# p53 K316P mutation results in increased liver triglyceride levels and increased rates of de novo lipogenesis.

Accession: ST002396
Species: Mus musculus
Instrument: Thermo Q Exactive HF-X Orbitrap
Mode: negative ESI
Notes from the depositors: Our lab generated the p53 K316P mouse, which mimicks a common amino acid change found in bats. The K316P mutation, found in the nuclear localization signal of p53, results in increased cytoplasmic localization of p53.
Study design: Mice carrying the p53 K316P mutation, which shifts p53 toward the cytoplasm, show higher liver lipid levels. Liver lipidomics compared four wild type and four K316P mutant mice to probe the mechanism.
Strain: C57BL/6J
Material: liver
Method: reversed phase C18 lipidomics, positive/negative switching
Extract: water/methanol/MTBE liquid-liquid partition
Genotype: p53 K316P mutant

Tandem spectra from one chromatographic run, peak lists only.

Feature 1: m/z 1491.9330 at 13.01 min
119.9950 11%, 152.9952 37%, 253.2182 44%, 279.2331 100%, 361.2794 11%, 415.2275 15%
710.2947 13%

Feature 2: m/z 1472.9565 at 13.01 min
152.9953 64%, 253.2165 24%, 254.2215 14%, 279.2328 100%, 280.2351 56%, 281.2396 12%
312.9938 11%, 436.4897 11%, 441.2109 11%, 710.2744 12%

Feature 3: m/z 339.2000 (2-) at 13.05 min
61.0080 4%, 81.4688 1%, 93.1175 1%, 104.6475 2%, 183.0112 12%, 250.9926 3%
278.9852 3%, 290.9864 4%, 298.9949 5%, 318.9846 5%, 339.1998 100%

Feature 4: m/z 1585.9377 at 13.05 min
135.1016 4%, 151.8037 4%, 152.9948 23%, 254.9453 6%, 277.2207 5%, 279.2330 100%
312.9875 6%, 327.2328 6%, 385.0163 5%, 415.2229 11%, 711.6491 10%, 755.9726 5%
853.4452 7%, 1424.8153 6%, 1517.9552 11%

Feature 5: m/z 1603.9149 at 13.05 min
113.5902 10%, 115.3066 9%, 121.9496 10%, 139.8259 11%, 152.9949 25%, 202.1763 11%
279.2326 100%, 280.2350 15%, 529.9803 10%, 545.4263 10%, 634.2521 9%, 787.4136 12%
941.3967 12%

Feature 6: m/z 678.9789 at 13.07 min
166.9920 100%, 217.0311 18%, 314.9867 17%, 374.4158 5%, 678.9765 15%

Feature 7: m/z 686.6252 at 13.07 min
61.0027 100%, 62.4445 45%, 66.2068 46%, 80.5014 47%, 152.5756 46%, 219.5995 44%

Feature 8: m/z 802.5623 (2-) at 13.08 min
55.8528 25%, 61.0004 86%, 61.0039 34%, 77.9466 30%, 84.7369 33%, 88.9616 29%
107.2336 24%, 118.7287 26%, 119.3859 29%, 121.7454 27%, 124.7067 27%, 129.3106 33%
158.9790 31%, 235.0570 32%, 279.2337 100%, 302.2337 52%

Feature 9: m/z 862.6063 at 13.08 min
60.9999 81%, 93.0444 28%, 134.1702 30%, 213.0145 100%, 336.8081 37%, 367.0271 30%
702.9556 35%, 726.5939 32%, 731.0056 32%

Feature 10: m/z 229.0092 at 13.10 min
229.0091 100%

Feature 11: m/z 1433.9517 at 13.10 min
102.0734 5%, 152.9948 39%, 265.2174 36%, 279.2328 100%, 302.2357 15%, 401.2110 8%
415.2255 16%, 552.4141 4%, 681.4524 6%, 695.4531 5%, 710.7871 7%

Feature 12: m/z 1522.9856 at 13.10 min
152.9950 52%, 221.0720 6%, 221.5919 6%, 279.2332 100%, 280.2366 27%, 300.5922 6%
305.2478 19%, 415.2260 14%, 433.2332 8%, 487.1388 6%, 721.4842 6%, 1216.3992 8%
